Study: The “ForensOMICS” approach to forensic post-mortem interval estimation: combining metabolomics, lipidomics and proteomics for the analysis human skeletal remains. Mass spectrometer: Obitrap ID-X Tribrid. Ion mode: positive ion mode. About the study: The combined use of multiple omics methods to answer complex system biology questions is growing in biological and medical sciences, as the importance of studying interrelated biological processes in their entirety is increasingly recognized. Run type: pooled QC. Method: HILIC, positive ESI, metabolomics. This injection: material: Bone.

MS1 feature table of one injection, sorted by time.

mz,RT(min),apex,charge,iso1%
226.1178,4.79,1.3e5,-,-
788.6070,4.79,1.3e5,-,-
423.2743,4.79,1.3e5,-,-
660.9843,4.79,1.2e5,-,-
483.8771,4.79,1.2e5,-,-
570.4559,4.79,1.2e5,-,-
469.3597,4.79,1.2e5,-,-
577.8666,4.79,1.1e5,-,-
861.6675,4.79,1.1e5,-,-
611.0515,4.79,1.1e5,-,-
305.1560,4.79,1.1e5,-,-
389.2570,4.79,1.1e5,-,-
843.5808,4.79,1.0e5,1,63
820.0102,4.79,1.0e5,-,-
865.5941,4.79,9.8e4,-,-
349.1825,4.79,9.8e4,-,-
636.4446,4.79,9.5e4,-,-
552.4817,4.79,9.4e4,-,-
637.1126,4.79,9.3e4,-,-
700.5548,4.79,9.3e4,-,-
740.4622,4.79,9.1e4,-,-
568.4763,4.79,8.9e4,-,-
468.3884,4.79,8.9e4,-,-
609.3847,4.79,8.8e4,-,-
424.3625,4.79,8.3e4,-,-
842.0230,4.79,8.3e4,-,-
512.4141,4.79,8.1e4,-,-
511.8274,4.79,7.8e4,-,-
408.3677,4.79,7.7e4,-,-
877.6627,4.79,7.4e4,-,-
885.5472,4.79,7.2e4,-,-
798.4998,4.79,7.2e4,-,-
371.1921,4.79,7.1e4,-,-
784.4882,4.79,7.1e4,-,-
863.5344,4.79,6.8e4,2,61
550.9191,4.79,6.4e4,-,-
467.8015,4.79,6.4e4,-,-
508.9931,4.79,6.3e4,-,-
492.3763,4.79,6.0e4,-,-
597.5116,4.79,5.8e4,-,-
651.7884,4.79,5.6e4,-,-
261.1300,4.79,5.5e4,-,-
644.4573,4.79,5.4e4,-,-
296.1594,4.79,5.4e4,-,-
226.0678,4.81,8.1e4,-,-
256.1284,4.81,5.7e4,-,-
471.7946,4.82,2.4e5,1,17
453.7841,4.82,2.1e5,-,-
549.0604,4.82,1.2e5,-,-
492.8151,4.82,1.0e5,-,-
410.7871,4.82,1.0e5,-,-
166.0717,4.82,9.2e4,-,-
841.5214,4.82,9.0e4,-,-
138.0656,4.82,9.0e4,-,-
245.1599,4.82,8.7e4,-,-
192.1125,4.82,7.2e4,-,-
468.2440,4.82,7.2e4,-,-
512.8208,4.82,6.1e4,-,-
886.0499,4.82,6.0e4,-,-
945.6489,4.82,6.0e4,-,-
351.1632,4.85,2.1e5,-,-
312.1544,4.85,1.7e5,-,-
311.1704,4.85,1.4e5,-,-
137.0646,4.85,9.1e4,-,-
145.1330,4.85,7.6e4,-,-
393.2092,4.85,5.2e4,-,-
814.5739,4.86,1.8e5,-,-
550.4174,4.86,1.8e5,-,-
756.5324,4.86,1.7e5,-,-
442.2288,4.86,1.4e5,1,27
596.3760,4.86,1.4e5,-,-
553.7236,4.86,1.4e5,-,-
836.5867,4.86,1.4e5,-,-
129.0784,4.86,1.4e5,-,-
749.0361,4.86,1.2e5,-,-
593.0868,4.86,1.2e5,-,-
111.0548,4.86,1.2e5,-,-
625.7272,4.86,1.1e5,-,-
611.3862,4.86,9.7e4,-,-
597.7497,4.86,9.1e4,-,-
241.1287,4.86,8.7e4,-,-
295.1368,4.86,7.9e4,-,-
793.0621,4.86,7.7e4,-,-
183.1123,4.86,7.4e4,-,-
612.7594,4.86,7.3e4,-,-
907.5597,4.86,6.2e4,-,-
528.9058,4.86,6.2e4,-,-
745.5851,4.86,6.0e4,-,-
105.0654,4.86,5.7e4,-,-
155.1286,4.86,5.3e4,-,-
790.5265,4.86,5.3e4,-,-
292.1746,4.89,8.8e4,-,-
171.1235,4.90,2.2e5,-,-
252.0948,4.90,1.8e5,-,-
279.1695,4.90,1.3e5,-,-
199.1071,4.90,1.1e5,-,-
330.1650,4.90,9.1e4,-,-
539.7175,4.90,8.7e4,-,-
245.1237,4.90,8.1e4,-,-
946.1502,4.90,6.5e4,-,-
230.1128,4.90,6.3e4,-,-
290.1816,4.90,6.1e4,-,-
185.0915,4.90,5.1e4,-,-
228.0973,4.92,1.7e5,1,18
267.1056,4.93,2.7e5,-,-
218.1381,4.93,1.7e5,-,-
174.1232,4.93,1.3e5,-,-
212.1023,4.93,1.3e5,-,-
222.0191,4.93,5.8e4,-,-
213.0863,4.93,5.3e4,-,-
242.1162,4.94,1.1e5,-,-
389.1021,4.95,1.8e5,-,-
287.1626,4.95,1.1e5,-,-
104.1066,4.95,1.1e5,-,-
572.1571,4.95,9.3e4,-,-
352.1586,4.95,6.2e4,-,-
534.2193,4.96,5.1e4,-,-
792.5606,4.97,2.3e5,-,-
857.5962,4.97,2.2e5,-,-
816.6381,4.97,2.1e5,-,-
879.6097,4.97,1.7e5,-,-
493.9836,4.97,1.3e5,3,46
656.5290,4.97,9.0e4,-,-
131.0811,4.97,8.6e4,-,-
651.1194,4.97,6.4e4,-,-
583.7432,4.97,6.3e4,-,-
139.0862,4.97,6.1e4,-,-
622.3945,4.97,5.4e4,-,-
776.4841,4.98,6.3e4,-,-
482.3231,5.00,6.3e4,-,-
770.5476,5.02,3.2e5,-,-
533.7162,5.02,1.9e5,-,-
567.3603,5.02,1.8e5,-,-
721.5047,5.02,1.8e5,-,-
493.6492,5.02,1.6e5,-,-
580.4279,5.02,1.3e5,-,-
143.1174,5.02,1.3e5,-,-
524.3729,5.02,1.3e5,-,-
297.1547,5.02,1.3e5,-,-
607.7622,5.02,1.2e5,-,-
355.2082,5.02,1.1e5,-,-
713.0075,5.02,1.1e5,-,-
577.8667,5.02,1.1e5,-,-
599.8799,5.02,1.0e5,-,-
394.3521,5.02,1.0e5,-,-
319.1367,5.02,1.0e5,-,-
705.5118,5.02,9.9e4,-,-
640.4021,5.02,8.9e4,-,-
866.0958,5.02,8.8e4,-,-
534.3866,5.02,8.6e4,-,-
245.1852,5.02,8.2e4,-,-
597.0448,5.02,8.0e4,-,-
708.5097,5.02,7.8e4,-,-
902.6261,5.02,7.6e4,-,-
540.4454,5.02,7.5e4,-,-
815.0758,5.02,7.2e4,-,-
367.2687,5.02,6.9e4,-,-
525.0414,5.02,6.6e4,-,-
994.7494,5.02,5.9e4,-,-
328.1965,5.02,5.9e4,-,-
626.3952,5.02,5.5e4,-,-
887.6068,5.02,5.5e4,-,-
936.5657,5.02,5.2e4,-,-
482.2606,5.02,5.1e4,-,-
449.2112,5.03,9.3e4,-,-
383.1922,5.03,5.4e4,-,-
270.1440,5.05,1.3e5,-,-
179.1173,5.05,6.3e4,-,-
285.1549,5.05,5.3e4,-,-
731.4566,5.06,2.1e5,-,-
173.4590,5.06,1.7e5,-,-
567.0255,5.06,1.3e5,-,-
427.2291,5.06,1.2e5,-,-
949.7201,5.06,1.2e5,-,-
536.4018,5.06,1.0e5,-,-
479.3086,5.06,1.0e5,-,-
924.1370,5.06,9.9e4,-,-
555.8536,5.06,9.3e4,-,-
636.7783,5.06,9.1e4,-,-
644.4073,5.06,8.9e4,-,-
553.0190,5.06,8.6e4,-,-
445.2873,5.06,8.0e4,-,-
422.2004,5.06,7.8e4,-,-
475.2178,5.06,7.8e4,-,-
141.1018,5.06,7.7e4,-,-
624.9555,5.06,7.2e4,-,-
292.1259,5.06,5.6e4,-,-
479.1929,5.06,5.4e4,-,-
152.0814,5.06,5.3e4,-,-
410.7871,5.06,5.1e4,-,-
864.5319,5.06,5.1e4,-,-
400.2182,5.07,5.1e4,-,-
478.1899,5.08,2.7e5,-,-
514.2259,5.08,2.5e5,1,30
456.2080,5.08,1.2e5,1,32
638.9712,5.08,1.1e5,-,-
295.0653,5.11,3.3e5,-,-
138.0423,5.11,3.0e5,-,-
578.0769,5.11,2.0e5,-,-
799.5546,5.11,1.9e5,2,98
901.6222,5.11,1.4e5,-,-
819.5080,5.11,1.1e5,-,-
771.0491,5.11,1.1e5,-,-
506.3914,5.11,1.0e5,-,-
305.1560,5.11,9.8e4,-,-
175.0011,5.11,9.7e4,-,-
341.1813,5.11,9.1e4,-,-
393.2091,5.11,8.3e4,-,-
668.9820,5.11,7.9e4,-,-
267.1440,5.11,6.9e4,-,-
538.3442,5.11,6.6e4,-,-
888.1088,5.11,6.6e4,-,-
924.6387,5.11,6.6e4,-,-
325.1497,5.11,6.3e4,-,-
598.4184,5.11,5.3e4,-,-
760.4605,5.11,5.2e4,-,-
641.5375,5.11,5.2e4,-,-
181.0091,5.13,1.4e5,-,-
137.0490,5.14,2.5e5,1,15
679.5100,5.14,7.5e4,-,-
137.0526,5.14,6.9e4,-,-
789.6109,5.14,5.3e4,-,-
114.0611,5.15,2.6e5,-,-
272.0858,5.15,7.7e4,-,-
267.1120,5.15,5.9e4,-,-
235.9726,5.16,6.0e4,-,-
115.0627,5.19,2.6e5,-,-
271.1393,5.19,1.6e5,-,-
249.1063,5.19,1.1e5,-,-
289.0460,5.19,7.1e4,-,-
174.1231,5.20,2.0e5,-,-
253.1287,5.20,5.9e4,-,-
151.1436,5.21,1.3e5,-,-
384.1987,5.21,5.5e4,-,-
235.2009,5.25,2.4e5,1,14
293.1211,5.25,1.8e5,-,-
226.0791,5.28,6.6e4,-,-
197.0915,5.30,6.5e4,-,-
833.6365,5.30,5.6e4,-,-
289.0397,5.30,5.4e4,-,-
651.1194,5.30,5.3e4,-,-
732.4591,5.30,5.2e4,-,-
390.1745,5.30,5.2e4,-,-
214.1179,5.31,2.2e5,-,-
549.0605,5.31,1.3e5,-,-
622.1032,5.31,1.2e5,-,-
612.7589,5.31,9.7e4,-,-
236.0998,5.31,6.5e4,-,-
397.1712,5.31,6.0e4,-,-
602.9428,5.31,5.7e4,-,-
655.0780,5.31,5.3e4,-,-
200.1024,5.31,5.1e4,-,-
690.4930,5.34,1.9e5,-,-
489.3131,5.34,1.2e5,-,-
597.7494,5.34,1.2e5,-,-
721.5048,5.34,1.1e5,1,70
389.2570,5.34,1.0e5,-,-
192.1376,5.34,8.7e4,-,-
110.0596,5.34,7.1e4,-,-
401.7626,5.34,6.7e4,-,-
842.0229,5.34,6.6e4,-,-
102.1273,5.34,6.5e4,-,-
950.7218,5.34,6.2e4,-,-
887.6065,5.34,6.1e4,-,-
666.4208,5.34,6.1e4,-,-
697.4377,5.34,6.0e4,-,-
469.8613,5.34,5.8e4,-,-
182.1281,5.34,5.7e4,-,-
564.0703,5.34,5.3e4,-,-
284.2058,5.34,5.2e4,-,-
483.4069,5.34,5.2e4,-,-
668.9814,5.34,5.2e4,-,-
377.3259,5.34,5.2e4,-,-
550.4175,5.35,1.9e5,2,35
149.0704,5.35,9.1e4,-,-
286.1864,5.35,7.6e4,-,-
483.1864,5.35,6.0e4,-,-
611.7204,5.35,5.8e4,-,-
776.4838,5.35,5.4e4,-,-
688.4328,5.35,5.3e4,-,-
557.9133,5.36,3.4e5,-,-
682.4956,5.36,3.2e5,-,-
173.4600,5.36,2.8e5,-,-
835.5835,5.36,2.7e5,-,-
553.7235,5.36,2.0e5,-,-
797.4954,5.36,1.9e5,-,-
592.4180,5.36,1.8e5,-,-
731.9581,5.36,1.8e5,-,-
599.3781,5.36,1.8e5,1,38
771.0490,5.36,1.3e5,-,-
298.1388,5.36,1.2e5,-,-
636.7784,5.36,1.2e5,3,63
337.1473,5.36,1.1e5,-,-
616.9577,5.36,1.1e5,-,-
582.3694,5.36,9.9e4,-,-
467.3001,5.36,9.8e4,2,66
247.1432,5.36,9.0e4,-,-
511.3259,5.36,8.5e4,2,72
138.0908,5.36,8.4e4,-,-
436.3988,5.36,7.6e4,-,-
423.2745,5.36,7.4e4,2,55
252.0948,5.36,7.3e4,-,-
139.1225,5.36,6.9e4,-,-
464.6328,5.36,6.8e4,-,-
863.5340,5.36,6.6e4,2,89
170.0918,5.36,6.4e4,-,-
514.3891,5.36,6.2e4,-,-
323.1317,5.36,6.1e4,-,-
859.1009,5.36,6.0e4,-,-
627.4348,5.36,5.9e4,-,-
328.2317,5.36,5.8e4,-,-
700.3962,5.36,5.8e4,-,-
907.5613,5.36,5.6e4,-,-
936.5644,5.36,5.4e4,-,-
892.5386,5.36,5.4e4,-,-
704.5090,5.39,3.2e5,-,-
800.0571,5.39,2.1e5,1,19
624.4539,5.39,2.0e5,-,-
104.1094,5.39,2.0e5,-,-
775.4828,5.39,1.9e5,-,-
836.5874,5.39,1.9e5,-,-
753.4695,5.39,1.7e5,-,-
728.5863,5.39,1.4e5,-,-
797.9980,5.39,1.3e5,-,-
482.4040,5.39,1.2e5,-,-
305.1562,5.39,1.1e5,-,-
841.5218,5.39,1.1e5,-,-
491.8748,5.39,1.1e5,-,-
682.9970,5.39,1.1e5,-,-
555.3520,5.39,9.3e4,-,-
327.3805,5.39,7.5e4,-,-
422.3835,5.39,7.2e4,-,-
468.3884,5.39,7.2e4,-,-
666.1299,5.39,7.2e4,3,80
332.3301,5.39,7.2e4,-,-
567.6949,5.39,7.1e4,-,-
315.1652,5.39,6.9e4,-,-
349.1826,5.39,6.7e4,-,-
489.8144,5.39,6.6e4,-,-
305.3022,5.39,6.6e4,-,-
201.1339,5.39,6.6e4,-,-
122.0676,5.39,6.5e4,-,-
653.4125,5.39,5.9e4,-,-
217.1047,5.39,5.7e4,-,-
393.2094,5.39,5.6e4,-,-
626.0612,5.39,5.4e4,-,-
569.0676,5.39,5.4e4,-,-
519.0408,5.40,6.5e4,-,-
104.1204,5.41,8.7e4,-,-
105.1035,5.43,2.4e5,-,-
880.1113,5.43,1.4e5,-,-
865.5932,5.43,8.1e4,2,116
844.5844,5.43,6.0e4,-,-
103.8078,5.44,1.5e5,-,-
104.4065,5.44,1.5e5,-,-
106.1131,5.45,9.3e4,-,-
443.3395,5.45,5.3e4,-,-
426.2342,5.46,1.5e5,-,-
453.2088,5.46,5.9e4,-,-
328.2659,5.46,5.5e4,-,-
136.0613,5.46,5.3e4,-,-
548.3920,5.48,2.6e5,-,-
173.4634,5.48,2.0e5,-,-
879.6101,5.48,1.8e5,-,-
583.0749,5.48,1.8e5,3,86
592.4177,5.48,1.8e5,-,-
342.1766,5.48,1.5e5,-,-
327.0068,5.48,1.4e5,-,-
684.5605,5.48,1.4e5,-,-
612.5034,5.48,1.3e5,-,-
920.6857,5.48,1.3e5,-,-
524.4507,5.48,1.1e5,-,-
700.5555,5.48,9.7e4,-,-
299.1342,5.48,8.5e4,-,-
338.1423,5.48,8.2e4,-,-
640.4023,5.48,7.6e4,-,-
948.7172,5.49,2.0e5,-,-
448.2161,5.49,8.9e4,-,-
207.2060,5.49,5.9e4,-,-
553.0196,5.50,5.7e4,-,-
325.1498,5.51,6.0e4,-,-
364.1586,5.52,2.0e5,-,-
367.1972,5.52,7.8e4,-,-
308.1207,5.52,7.6e4,-,-
146.0806,5.54,1.1e5,-,-
992.7435,5.55,2.1e5,-,-
844.0820,5.55,1.3e5,-,-
110.0708,5.55,1.2e5,-,-
888.1096,5.55,1.1e5,-,-
815.0762,5.55,1.1e5,-,-
921.6899,5.55,1.0e5,-,-
104.4082,5.55,1.0e5,-,-
468.3884,5.55,9.2e4,-,-
217.0811,5.55,8.9e4,-,-
512.4146,5.55,8.6e4,-,-
384.2954,5.55,8.5e4,-,-
710.4917,5.55,7.7e4,-,-
539.7171,5.55,7.6e4,-,-
171.1233,5.55,7.3e4,-,-
771.5515,5.55,7.2e4,-,-
